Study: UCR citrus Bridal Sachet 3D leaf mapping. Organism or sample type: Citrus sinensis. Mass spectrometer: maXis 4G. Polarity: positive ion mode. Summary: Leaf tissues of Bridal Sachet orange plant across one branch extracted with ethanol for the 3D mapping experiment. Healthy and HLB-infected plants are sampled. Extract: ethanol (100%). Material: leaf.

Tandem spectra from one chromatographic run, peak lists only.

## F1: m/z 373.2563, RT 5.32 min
BEGIN PEAKS
(373.2571 1000)
(371.2542 35)
(360.0849 61)
(359.0248 18)
(356.0764 20)
(354.0665 24)
(346.0635 59)
(345.0627 112)
(343.0793 24)
(342.0988 18)
(331.9306 13)
(328.0646 17)
(327.0826 20)
(327.0322 40)
(326.3224 16)
(325.0390 13)
(324.9003 21)
(320.1395 11)
(317.0819 23)
(302.0453 17)
(297.0327 19)
(248.9780 19)
(243.0667 21)
(225.1788 15)
(217.0400 12)
(215.0188 21)
(211.1376 17)
(206.9667 17)
(197.0087 55)
(188.0438 17)
(173.0814 19)
(168.0064 24)
(165.0525 17)
(137.0927 26)
(134.0789 16)
(105.0692 24)
END PEAKS

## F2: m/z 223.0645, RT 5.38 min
BEGIN PEAKS
(223.0637 1000)
(220.0890 293)
(214.9852 267)
(208.9961 213)
(207.0197 333)
(192.0091 400)
(180.9812 267)
(178.1340 213)
(178.0002 227)
(176.0372 333)
(153.0059 320)
(149.0220 293)
(90.9699 360)
END PEAKS

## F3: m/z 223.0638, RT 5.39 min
BEGIN PEAKS
(210.0132 340)
(209.0057 1000)
(207.0310 830)
(207.0130 358)
(200.0566 812)
(196.9766 245)
(182.9471 490)
(169.0388 528)
(161.0902 472)
(158.9726 472)
(151.0190 623)
(150.0362 736)
(149.0359 509)
(149.0087 490)
END PEAKS

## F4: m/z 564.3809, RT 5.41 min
BEGIN PEAKS
(564.3770 1000)
(561.3555 107)
(549.9379 88)
(547.3241 80)
(545.3659 92)
(544.3895 73)
(543.1446 61)
(538.9698 88)
(526.9923 107)
(521.1694 57)
(519.0961 61)
(515.2036 88)
(515.1542 69)
(504.1274 92)
(493.1863 54)
(451.7960 107)
(448.1573 65)
(441.0402 65)
(431.1865 176)
(388.2393 65)
(371.2400 50)
(325.1219 138)
(317.2076 50)
(291.0559 73)
(197.0155 84)
(133.0855 61)
END PEAKS

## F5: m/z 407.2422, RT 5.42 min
BEGIN PEAKS
(407.2401 1000)
(405.2626 29)
(405.1552 56)
(405.1087 40)
(405.0258 48)
(403.1942 37)
(385.1237 43)
(382.9016 67)
(374.0962 64)
(361.2289 112)
(361.0804 123)
(360.2429 43)
(350.8492 59)
(349.1696 80)
(346.1309 80)
(339.0597 56)
(329.9525 43)
(317.1379 32)
(315.9325 86)
(309.1693 80)
(299.0624 45)
(295.1466 53)
(280.9882 70)
(275.1936 43)
(247.0803 61)
(221.1534 67)
(177.0522 53)
(123.9741 45)
(120.9843 61)
(114.0968 45)
(109.0990 45)
(91.0490 53)
END PEAKS

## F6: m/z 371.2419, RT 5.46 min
BEGIN PEAKS
(371.2429 1000)
(369.1377 42)
(368.9828 27)
(366.2494 51)
(360.0801 24)
(357.1423 57)
(355.0693 33)
(344.0034 36)
(328.2935 38)
(325.0642 36)
(317.2819 38)
(312.1095 33)
(254.8826 47)
(228.1428 33)
(199.0602 42)
(175.0480 55)
(169.0072 42)
(161.1347 36)
(132.0727 38)
(112.9889 38)
END PEAKS

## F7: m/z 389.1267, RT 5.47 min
BEGIN PEAKS
(389.1269 1000)
(381.9433 62)
(371.2256 53)
(360.0775 39)
(359.0808 128)
(357.0830 44)
(356.0884 193)
(355.0761 46)
(353.2302 41)
(347.0436 41)
(343.0868 53)
(342.0728 53)
(341.0719 71)
(340.0676 69)
(332.0921 62)
(331.0913 220)
(328.0916 50)
(325.0358 39)
(316.0558 57)
(313.0672 94)
(304.0904 46)
(299.0873 39)
(289.0500 50)
(281.0346 41)
(275.0959 78)
(274.0681 46)
(273.0408 41)
(269.0525 53)
(263.0489 46)
(245.0627 62)
(242.0558 50)
(239.0732 73)
(218.9013 73)
(193.0151 85)
(149.0263 46)
(131.0809 39)
END PEAKS

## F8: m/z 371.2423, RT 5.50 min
BEGIN PEAKS
(371.2408 1000)
(369.2278 29)
(357.0862 48)
(328.9475 37)
(304.9814 42)
(284.0703 35)
(277.2146 66)
(244.0501 48)
(228.0932 48)
(134.1023 44)
(95.0783 42)
END PEAKS

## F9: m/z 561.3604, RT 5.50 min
BEGIN PEAKS
(561.3641 1000)
(559.4171 31)
(559.3425 62)
(558.4130 65)
(556.9540 16)
(553.6944 17)
(542.4186 17)
(537.1097 17)
(526.5097 18)
(517.1935 57)
(489.9740 15)
(481.1735 23)
(457.1458 17)
(456.0645 13)
(455.1520 16)
(437.1491 12)
(434.5278 24)
(433.7846 21)
(380.2458 23)
(352.9211 17)
(351.1129 24)
(338.9819 22)
(323.3853 24)
(315.1812 24)
(305.9947 17)
(294.0154 23)
(277.2191 14)
(277.1577 15)
(234.1858 25)
(233.1531 26)
(217.1797 17)
(133.0878 13)
(117.0873 38)
(117.0646 11)
(99.0751 26)
(99.0461 22)
END PEAKS

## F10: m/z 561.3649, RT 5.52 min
BEGIN PEAKS
(561.3633 1000)
(559.3482 26)
(558.4122 41)
(558.3247 21)
(543.3942 31)
(541.4025 52)
(521.1776 38)
(518.1968 19)
(493.1664 19)
(489.2950 17)
(481.1233 30)
(455.1409 25)
(440.1091 17)
(439.6560 19)
(402.2181 17)
(392.1243 17)
(363.2727 20)
(349.2433 17)
(340.9774 17)
(322.0593 18)
(309.0156 18)
(308.0425 18)
(294.0210 19)
(291.1986 21)
(263.0952 28)
(259.2319 22)
(243.0868 24)
(233.1756 18)
(229.1427 30)
(218.1557 19)
(204.9818 20)
(179.1458 33)
(177.1046 17)
(175.1302 33)
(173.0640 19)
(89.0564 25)
END PEAKS

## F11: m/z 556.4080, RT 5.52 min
BEGIN PEAKS
(556.4081 1000)
(554.3840 82)
(543.9349 59)
(541.4040 52)
(521.3742 239)
(517.1860 59)
(516.7415 56)
(505.0857 56)
(472.1476 75)
(466.8109 78)
(465.3350 59)
(455.1272 56)
(448.0413 65)
(411.1136 75)
(406.9768 69)
(401.2249 69)
(390.9965 82)
(371.0991 59)
(359.0175 108)
(349.2498 82)
(347.2457 85)
(291.2213 157)
(283.0133 52)
(263.0429 72)
(258.0274 78)
(228.0404 62)
(225.0412 59)
(223.1161 65)
(197.0864 62)
(175.1305 95)
(173.1201 72)
(167.0201 62)
(117.0882 497)
(115.0704 59)
(100.0713 82)
(99.0764 78)
END PEAKS

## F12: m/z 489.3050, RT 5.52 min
BEGIN PEAKS
(489.3097 1000)
(487.7178 64)
(487.3196 70)
(474.2459 46)
(470.2028 70)
(466.0787 116)
(444.0428 78)
(439.3104 35)
(429.2695 46)
(418.1229 64)
(416.1192 35)
(401.0896 64)
(395.1799 46)
(393.4586 84)
(375.1056 46)
(372.0656 52)
(370.0105 99)
(332.1121 52)
(331.2444 49)
(320.9149 41)
(276.8443 52)
(267.1474 43)
(250.0519 87)
(221.1406 49)
(213.1226 81)
(212.9471 81)
(209.1215 67)
(179.1493 70)
(174.0617 84)
(173.0965 75)
(171.1149 70)
(145.0557 58)
(121.0613 90)
(103.0590 61)
END PEAKS

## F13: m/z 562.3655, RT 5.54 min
BEGIN PEAKS
(562.3630 1000)
(560.3666 26)
(559.3320 34)
(547.3593 26)
(543.3551 35)
(542.3287 26)
(522.2537 27)
(517.0613 50)
(515.7913 37)
(483.1672 38)
(483.0891 46)
(482.1662 29)
(468.9523 24)
(468.1431 29)
(455.1205 31)
(453.9297 27)
(445.2749 27)
(443.2817 26)
(434.2125 37)
(433.1969 38)
(426.1000 27)
(419.2372 34)
(394.8493 31)
(387.2523 29)
(298.8480 26)
(294.0131 29)
(269.1758 26)
(260.2168 29)
(242.9966 26)
(234.9961 38)
(207.0981 43)
(199.1220 50)
(171.1171 41)
(142.0932 38)
(117.0901 29)
(89.0601 35)
END PEAKS

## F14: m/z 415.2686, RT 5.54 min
BEGIN PEAKS
(415.2722 1000)
(413.2636 50)
(413.1088 73)
(395.0014 86)
(383.1631 53)
(374.2021 47)
(372.1947 70)
(325.0588 56)
(288.9278 76)
(251.1883 103)
(246.0813 53)
(188.0687 93)
(177.0028 60)
(174.9926 83)
(165.0881 100)
(105.0633 70)
(105.0323 43)
(90.9733 86)
END PEAKS

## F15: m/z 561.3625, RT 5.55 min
BEGIN PEAKS
(561.3625 1000)
(559.3360 10)
(556.7098 10)
(554.4912 13)
(530.1512 10)
(523.1661 10)
(517.2006 38)
(515.2111 12)
(515.0386 11)
(507.2654 13)
(503.3279 9)
(498.5145 24)
(496.3910 12)
(486.2010 12)
(465.1540 10)
(459.3353 16)
(446.1096 8)
(445.2782 12)
(432.1400 16)
(429.1518 10)
(425.1264 14)
(403.2047 12)
(401.2220 10)
(387.2492 12)
(371.2746 10)
(366.1186 13)
(363.0613 18)
(319.9956 15)
(303.2837 14)
(295.1883 11)
(277.0404 9)
(263.0429 14)
(258.8495 9)
(250.0122 8)
(249.1377 9)
(176.1308 11)
END PEAKS

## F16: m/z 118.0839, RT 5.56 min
BEGIN PEAKS
(118.0838 1000)
(104.0147 110)
END PEAKS

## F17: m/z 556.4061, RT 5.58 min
BEGIN PEAKS
(556.4053 1000)
(554.3032 122)
(537.8194 99)
(521.3669 185)
(517.1334 90)
(508.7095 90)
(492.0333 117)
(482.8514 135)
(469.2083 113)
(466.3063 108)
(437.0877 135)
(410.8998 113)
(404.0296 99)
(401.2183 153)
(383.1784 140)
(375.0960 158)
(329.1928 95)
(322.0586 113)
(307.0288 131)
(294.0157 117)
(291.2130 216)
(287.1201 126)
(273.0252 104)
(248.9096 135)
(233.1797 185)
(232.1274 108)
(231.1567 149)
(227.0629 117)
(217.1619 99)
(191.0999 99)
(176.1336 113)
(176.1150 122)
(175.1310 423)
(175.1051 99)
(117.0878 703)
(115.0734 766)
END PEAKS

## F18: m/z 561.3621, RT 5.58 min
BEGIN PEAKS
(561.3632 1000)
(558.4297 31)
(558.3948 26)
(546.2410 13)
(541.7720 17)
(541.3405 13)
(520.0889 18)
(519.1923 26)
(519.1399 16)
(518.2011 15)
(517.1967 31)
(516.2089 12)
(515.4849 12)
(486.8454 16)
(485.7907 17)
(479.0519 12)
(478.0500 13)
(457.1909 26)
(401.2209 13)
(364.7864 12)
(349.2491 12)
(336.9950 12)
(329.0032 11)
(325.8423 20)
(301.0062 14)
(276.9932 11)
(274.9838 18)
(266.9500 13)
(251.1907 17)
(234.1778 14)
(233.1797 14)
(178.1186 17)
(177.1031 16)
(176.9954 11)
(164.8995 15)
(117.0772 14)
END PEAKS

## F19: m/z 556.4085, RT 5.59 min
BEGIN PEAKS
(556.4082 1000)
(553.3092 102)
(553.2527 89)
(539.3441 97)
(534.1931 76)
(517.1912 161)
(509.3026 85)
(499.1792 85)
(483.4930 106)
(481.1692 114)
(431.2769 72)
(381.1014 76)
(349.2525 85)
(347.2588 93)
(321.9731 106)
(307.2139 93)
(291.2163 81)
(288.2086 89)
(233.1800 144)
(231.1612 153)
(229.9106 81)
(228.1263 85)
(225.0398 119)
(205.0244 93)
(204.9840 97)
(176.1293 140)
(175.1306 627)
(175.0983 114)
(160.0250 114)
(155.0813 153)
(133.0809 93)
(117.0855 169)
(116.0791 169)
(115.0706 229)
(97.0629 102)
(81.0653 97)
END PEAKS

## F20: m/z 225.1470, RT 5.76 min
BEGIN PEAKS
(225.1492 1000)
(207.1576 147)
(203.9632 161)
(202.1115 78)
(182.9518 87)
(177.9727 64)
(177.0560 138)
(167.0228 119)
(147.1041 110)
(141.9577 138)
(130.9969 165)
END PEAKS

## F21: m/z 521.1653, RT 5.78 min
BEGIN PEAKS
(521.1663 358)
(519.3936 156)
(519.3480 1000)
(519.1824 44)
(518.3412 40)
(517.3611 32)
(516.1351 37)
(505.3626 42)
(498.4888 42)
(432.1418 52)
(431.0897 57)
(428.0983 40)
(405.2807 47)
(397.1255 59)
(394.9784 79)
(369.7861 79)
(349.2032 57)
(332.0610 32)
(319.2104 42)
(294.2167 47)
(267.0367 42)
(252.0972 44)
(250.9362 35)
(245.0211 77)
(241.2224 74)
(210.0975 69)
(195.1187 32)
(166.0842 62)
(81.0600 84)
END PEAKS

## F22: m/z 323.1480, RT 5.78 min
BEGIN PEAKS
(323.1488 1000)
(317.0150 22)
(308.1962 35)
(306.9571 28)
(302.1375 39)
(298.9706 20)
(291.2005 28)
(290.1509 12)
(285.1695 43)
(265.1068 32)
(264.9637 18)
(195.0173 18)
(189.0477 14)
(184.9447 15)
(175.0722 28)
(164.9506 29)
(142.0171 22)
END PEAKS

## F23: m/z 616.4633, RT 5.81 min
BEGIN PEAKS
(616.4682 1000)
(601.4510 68)
(600.4022 119)
(599.4336 646)
(592.0737 71)
(573.1436 71)
(543.0320 64)
(542.6355 61)
(534.2205 64)
(528.6443 71)
(511.1265 103)
(505.3733 106)
(485.0146 71)
(482.0969 71)
(473.6526 61)
(445.1498 64)
(414.9547 64)
(411.1054 84)
(375.0942 84)
(349.2498 77)
(323.1512 328)
(323.1095 64)
(321.1980 71)
(315.1765 74)
(301.1016 64)
(300.9281 84)
(295.1370 61)
(291.2163 161)
(279.1825 58)
(245.0206 96)
(233.1747 116)
(231.1567 68)
(196.0254 64)
(175.1316 501)
(117.0880 418)
(109.0989 84)
END PEAKS

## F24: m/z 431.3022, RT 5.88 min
BEGIN PEAKS
(431.3007 1000)
(429.2734 100)
(429.2138 111)
(423.6950 169)
(422.9541 80)
(415.2612 96)
(373.0918 111)
(372.9516 115)
(362.9877 96)
(343.1783 88)
(329.0934 61)
(325.1209 107)
(299.1175 77)
(283.9885 80)
(273.9581 46)
(271.0258 73)
(251.0069 69)
(196.1200 73)
(133.0830 257)
(103.0375 73)
(85.0585 134)
END PEAKS

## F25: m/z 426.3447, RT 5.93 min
BEGIN PEAKS
(426.3452 698)
(424.2021 79)
(415.8311 75)
(411.3383 123)
(410.3175 353)
(409.3179 1000)
(398.8328 91)
(384.0153 99)
(381.0263 119)
(380.4283 79)
(380.0690 175)
(378.8702 71)
(372.1730 79)
(368.9200 87)
(352.1390 95)
(339.7546 63)
(330.0724 83)
(323.9831 99)
(321.9914 119)
(316.0543 83)
(305.1397 75)
(302.0662 71)
(293.2370 135)
(291.2181 159)
(291.1886 83)
(275.2164 63)
(235.1934 91)
(233.1802 206)
(215.0780 87)
(207.1235 71)
(175.1290 369)
(159.1316 75)
(135.0971 107)
(118.0899 67)
(117.0890 603)
(101.0944 353)
END PEAKS

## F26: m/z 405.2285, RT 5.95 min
BEGIN PEAKS
(405.2291 1000)
(403.1451 65)
(387.9389 49)
(378.9271 57)
(374.0758 101)
(373.0901 138)
(372.2053 109)
(365.1573 81)
(351.2097 85)
(347.0703 105)
(345.0966 93)
(333.1790 85)
(327.0793 77)
(303.9869 69)
(269.0787 97)
(268.0580 166)
(232.9675 57)
(220.8832 81)
(193.1382 97)
(183.0307 109)
(173.0864 121)
(126.0634 142)
(117.0896 85)
END PEAKS

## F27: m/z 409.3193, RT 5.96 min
BEGIN PEAKS
(407.2378 348)
(405.8470 94)
(399.2758 102)
(378.2041 74)
(354.0370 102)
(353.0828 70)
(351.9016 70)
(351.2067 152)
(350.9800 74)
(349.1920 172)
(335.1089 127)
(325.1823 70)
(308.8859 61)
(285.1043 70)
(282.1060 57)
(277.0762 66)
(268.9778 74)
(238.9367 86)
(235.1752 94)
(233.1747 131)
(217.1729 74)
(217.0760 102)
(195.0432 94)
(182.0536 82)
(177.1289 111)
(176.1418 115)
(175.1323 283)
(175.0895 258)
(174.9590 57)
(161.0558 74)
(159.1428 123)
(151.0035 111)
(127.0339 123)
(117.0889 1000)
(107.0797 70)
(97.0587 90)
END PEAKS

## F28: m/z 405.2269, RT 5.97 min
BEGIN PEAKS
(405.2300 1000)
(403.1554 95)
(403.1220 102)
(397.1793 95)
(390.1035 122)
(376.0735 56)
(359.0873 99)
(357.0689 132)
(355.0826 56)
(354.0689 155)
(348.0772 132)
(347.0782 161)
(336.9298 109)
(334.8961 99)
(332.8403 66)
(332.0527 155)
(331.1481 43)
(330.0733 115)
(329.0701 95)
(328.0585 53)
(319.0811 72)
(312.1440 118)
(301.1678 59)
(291.1501 76)
(289.0309 79)
(269.1059 102)
(259.1214 36)
(259.0725 72)
(255.0518 53)
(243.0815 59)
(237.1555 39)
(230.0054 76)
(204.9957 86)
(202.1058 46)
(173.0753 79)
(117.0890 79)
END PEAKS

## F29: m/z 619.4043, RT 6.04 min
BEGIN PEAKS
(619.4044 1000)
(617.4899 18)
(617.3961 46)
(616.4636 56)
(615.9915 25)
(603.4205 61)
(600.4413 48)
(599.4157 22)
(561.3607 20)
(547.0317 20)
(539.2740 17)
(521.0609 17)
(481.1053 37)
(466.0469 17)
(465.2671 18)
(455.2619 17)
(453.0854 24)
(439.0007 18)
(435.0204 24)
(433.0423 22)
(393.9803 17)
(374.0775 22)
(350.9170 26)
(347.2345 23)
(292.2085 21)
(291.2137 22)
(283.1431 24)
(275.2371 30)
(270.1075 20)
(254.0774 24)
(234.1686 21)
(233.1876 20)
(211.0808 26)
(181.1257 26)
(133.0714 34)
(117.0874 27)
END PEAKS

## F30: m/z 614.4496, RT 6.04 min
BEGIN PEAKS
(614.4527 1000)
(610.8455 80)
(603.9448 92)
(599.4565 64)
(599.3922 72)
(598.4254 76)
(597.4382 92)
(595.1951 64)
(591.1639 72)
(589.2038 100)
(579.0040 64)
(559.5901 96)
(522.3094 72)
(495.0538 108)
(481.1011 96)
(448.0499 120)
(443.0218 64)
(438.2460 112)
(431.0630 88)
(408.3148 68)
(407.2784 72)
(389.1145 72)
(385.2352 76)
(332.1041 80)
(320.0999 80)
(291.2118 84)
(260.0354 100)
(244.9847 84)
(234.1786 88)
(234.1648 88)
(233.1683 245)
(231.1615 100)
(175.1300 157)
(174.9737 88)
(173.1121 80)
(117.0895 197)
END PEAKS

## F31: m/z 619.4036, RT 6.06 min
BEGIN PEAKS
(619.4055 1000)
(617.4705 17)
(617.4368 21)
(617.3815 89)
(617.3012 20)
(616.4628 19)
(615.7551 19)
(603.4219 27)
(600.4304 14)
(574.1569 14)
(572.9679 17)
(562.8743 19)
(544.0659 17)
(485.0875 17)
(464.5221 30)
(460.2771 21)
(455.9865 44)
(444.9920 13)
(353.2022 20)
(349.2090 16)
(317.0538 22)
(293.2146 17)
(279.1659 17)
(277.2137 16)
(273.0969 16)
(268.7717 15)
(235.1151 16)
(233.1736 22)
(211.0951 20)
(186.0100 26)
(178.0582 18)
(173.1166 21)
(158.9275 25)
(147.0679 20)
(133.0835 18)
(75.0408 30)
END PEAKS

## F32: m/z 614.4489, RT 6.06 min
BEGIN PEAKS
(614.4507 1000)
(599.5042 106)
(597.2055 89)
(594.3372 97)
(579.4046 111)
(571.0309 124)
(521.1738 124)
(478.2549 142)
(473.1227 155)
(445.2484 115)
(443.1622 111)
(413.2243 89)
(401.0145 89)
(380.0885 128)
(373.2245 106)
(371.0051 128)
(343.0867 102)
(307.1676 155)
(293.2067 97)
(291.2212 217)
(291.1885 106)
(283.9337 102)
(282.8782 97)
(248.1541 89)
(234.1906 102)
(233.1732 274)
(230.1111 93)
(190.9922 102)
(189.9906 84)
(175.1343 181)
(173.1185 230)
(173.0910 84)
(133.0999 128)
(131.0717 93)
(118.0900 142)
(117.0893 620)
END PEAKS

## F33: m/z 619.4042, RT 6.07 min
BEGIN PEAKS
(619.4052 1000)
(617.7034 12)
(617.4694 34)
(617.4232 17)
(617.3796 23)
(616.4514 18)
(615.4540 12)
(605.3290 12)
(599.4423 20)
(588.0911 10)
(555.1866 13)
(526.2064 11)
(511.2024 10)
(491.2807 13)
(480.5183 13)
(479.3210 19)
(478.0055 13)
(461.8170 11)
(461.0032 16)
(451.0392 12)
(431.5259 10)
(398.8547 12)
(364.8051 12)
(314.1072 17)
(306.0752 16)
(291.2164 19)
(247.9395 12)
(241.9624 11)
(233.1728 25)
(213.1073 9)
(177.0526 12)
(175.1324 13)
(160.9229 9)
(155.0664 15)
(116.0753 16)
(101.0925 20)
END PEAKS

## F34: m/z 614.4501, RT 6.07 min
BEGIN PEAKS
(614.4558 1000)
(612.3548 89)
(599.4319 92)
(598.4254 62)
(577.1170 68)
(569.2032 113)
(555.0955 92)
(553.2021 55)
(540.3856 75)
(530.9031 86)
(524.8267 62)
(519.1063 65)
(495.2381 68)
(488.9927 72)
(445.2678 55)
(407.2925 103)
(358.0087 72)
(335.2574 86)
(327.1815 75)
(323.2000 65)
(310.2204 68)
(302.9070 89)
(291.2383 110)
(281.1905 62)
(281.0861 79)
(266.1334 55)
(259.8838 89)
(246.8907 154)
(234.1762 106)
(233.1744 332)
(176.1392 79)
(175.1319 110)
(173.1147 99)
(118.0927 68)
(117.0882 555)
(115.0701 209)
END PEAKS

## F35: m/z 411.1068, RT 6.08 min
BEGIN PEAKS
(411.1085 1000)
(409.0217 85)
(403.4861 58)
(396.0816 89)
(389.0540 134)
(362.0008 130)
(356.1210 98)
(353.0116 80)
(352.1868 98)
(352.0831 125)
(347.1432 94)
(299.1158 80)
(257.8191 147)
(227.0806 147)
(203.1142 103)
(175.0964 138)
(83.0175 98)
END PEAKS

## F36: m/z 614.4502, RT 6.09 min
BEGIN PEAKS
(614.4453 1000)
(597.4161 138)
(588.1697 69)
(558.7511 69)
(521.3574 72)
(504.8487 62)
(503.3061 72)
(501.1223 69)
(481.6861 69)
(439.1234 86)
(437.1439 72)
(432.9022 69)
(386.9633 79)
(373.0704 66)
(371.1701 62)
(355.0631 62)
(346.0312 72)
(325.1193 92)
(307.2162 112)
(299.0644 112)
(292.2246 115)
(272.9215 62)
(253.1362 72)
(230.2468 82)
(220.0885 82)
(200.0662 92)
(177.1459 62)
(175.1319 112)
(147.0741 69)
(133.0988 76)
(117.0875 451)
(115.0739 69)
(99.0796 86)
(97.0624 59)
(88.0189 86)
(87.0418 89)
END PEAKS

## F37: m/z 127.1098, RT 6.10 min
BEGIN PEAKS
(127.1085 1000)
(112.0983 91)
(96.0873 49)
(95.0822 376)
(93.0779 86)
(85.0600 60)
(84.9540 109)
END PEAKS

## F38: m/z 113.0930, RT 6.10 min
BEGIN PEAKS
(113.0927 1000)
(100.9359 44)
(99.0153 70)
(95.0801 584)
(94.8558 39)
(93.0102 62)
END PEAKS

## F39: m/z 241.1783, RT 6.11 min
BEGIN PEAKS
(241.1786 116)
(225.0431 75)
(223.1462 53)
(208.1038 61)
(185.1308 50)
(184.1400 47)
(183.1328 111)
(176.9825 55)
(168.1147 55)
(153.0854 255)
(143.0636 150)
(142.0591 155)
(139.0760 222)
(127.0701 75)
(127.0087 111)
(115.0722 36)
(115.0308 61)
(82.0377 105)
(81.0262 1000)
END PEAKS

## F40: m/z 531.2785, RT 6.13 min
BEGIN PEAKS
(531.2803 165)
(497.3087 24)
(489.1396 21)
(438.1989 37)
(437.1941 128)
(434.1950 32)
(411.1776 38)
(405.2383 23)
(397.2005 78)
(389.1617 27)
(308.1215 25)
(279.1092 21)
(263.1355 98)
(233.1712 30)
(157.0977 39)
(133.0647 115)
(120.0856 169)
(120.0695 36)
(119.0838 1000)
(119.0332 21)
(118.0851 65)
(111.0403 40)
(99.0413 27)
(91.0505 42)
END PEAKS
